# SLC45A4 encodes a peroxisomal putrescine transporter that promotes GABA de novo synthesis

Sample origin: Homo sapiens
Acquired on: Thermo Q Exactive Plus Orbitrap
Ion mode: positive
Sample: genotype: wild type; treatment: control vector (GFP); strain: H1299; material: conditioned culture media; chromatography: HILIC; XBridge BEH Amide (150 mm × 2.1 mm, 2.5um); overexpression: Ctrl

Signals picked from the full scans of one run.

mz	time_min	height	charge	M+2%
130.098	10.90	5.2e5	-	-
419.276	10.90	3.9e5	-	-
135.114	10.91	5.0e6	-	-
74.079	10.92	4.9e5	-	-
134.130	10.96	5.1e5	-	-
117.104	10.96	5.3e5	-	-
151.109	10.99	3.1e5	-	-
117.104	11.10	3.8e5	-	-
138.114	11.23	3.6e5	-	-
139.135	11.27	1.0e6	1	-
122.109	11.27	4.2e5	-	-
130.087	11.56	3.7e5	-	-
181.994	11.56	3.6e5	-	-
147.113	11.57	1.1e6	1	-
176.140	12.81	3.0e5	-	-
146.165	12.94	2.3e6	1	-
152.203	12.94	7.8e5	1	-
128.954	12.95	3.9e5	-	-
154.073	13.10	8.8e5	1	-
88.051	13.10	2.3e6	-	-
202.084	13.23	3.5e5	-	-
162.907	14.41	3.1e5	-	-
419.276	15.48	3.4e5	-	-
165.051	15.65	8.2e5	1	-
106.087	15.65	3.9e5	-	-
314.181	15.65	3.1e5	-	-
146.165	15.66	2.1e6	1	-
152.203	15.66	7.2e5	1	-
176.140	15.66	4.4e5	-	-
118.087	15.69	8.9e6	1	1
209.102	15.69	4.8e5	-	-
270.155	15.69	4.0e5	-	-
133.097	15.69	3.1e5	-	-
245.150	15.70	3.3e5	-	-
257.100	15.71	3.4e5	-	-
182.103	15.71	3.2e5	-	-
139.050	15.73	4.0e5	-	-
130.061	15.76	5.8e5	-	-
252.144	15.76	3.4e5	-	-
122.082	15.76	1.8e6	-	-
112.051	15.76	9.3e5	-	-
144.041	15.76	4.4e5	-	-
208.044	15.77	4.1e5	-	-
89.035	15.79	1.1e6	-	-
186.062	15.81	4.1e5	-	-
116.071	15.83	4.2e5	-	-
87.045	15.86	3.3e5	-	-
104.071	15.86	8.5e5	1	-
142.948	15.86	5.1e5	-	-
134.081	15.86	4.2e5	-	-
156.077	15.86	4.1e5	-	-
217.108	16.15	3.5e5	-	-
175.097	16.20	3.0e5	-	-
327.142	16.43	4.8e5	1	-
312.254	16.56	7.2e5	-	-
156.041	16.64	5.5e5	-	-
132.102	16.81	2.9e5	-	-
168.123	16.94	1.4e6	-	-
166.108	17.01	3.7e5	-	-
151.097	17.02	2.8e6	-	-
344.228	17.02	6.8e5	-	-
146.165	17.05	3.1e5	-	-
88.076	17.11	5.4e5	-	-
212.150	17.75	7.5e5	-	-
388.255	17.78	4.1e5	-	-
239.128	17.83	6.1e5	-	-
228.196	17.83	3.3e5	-	-
288.290	17.88	4.0e5	1	-
100.076	17.90	4.3e5	-	-
371.316	17.90	7.2e5	1	-
388.342	17.90	5.9e5	1	-
391.285	17.91	4.0e5	1	-
419.316	17.98	5.8e5	1	-
122.097	18.03	1.5e6	-	-
383.204	18.08	1.2e6	-	-
138.092	18.11	4.8e5	-	-
144.982	18.19	5.4e5	-	-
680.481	18.36	5.1e5	1	-
647.459	18.60	6.9e5	1	10
203.068	19.09	4.0e5	-	-
310.202	19.12	6.5e5	-	-
204.052	19.28	3.4e5	-	-
231.063	19.64	4.5e5	-	-
178.123	19.84	4.1e5	-	-
102.128	20.03	1.2e6	1	-
116.107	20.08	3.8e5	-	-
154.073	20.25	5.3e5	-	-
88.113	20.48	2.1e6	-	-
129.103	20.72	4.5e5	-	-
88.051	20.77	1.7e6	1	-
115.087	21.42	1.7e6	-	-
176.140	21.66	5.9e5	1	-
117.114	21.66	3.0e5	-	-
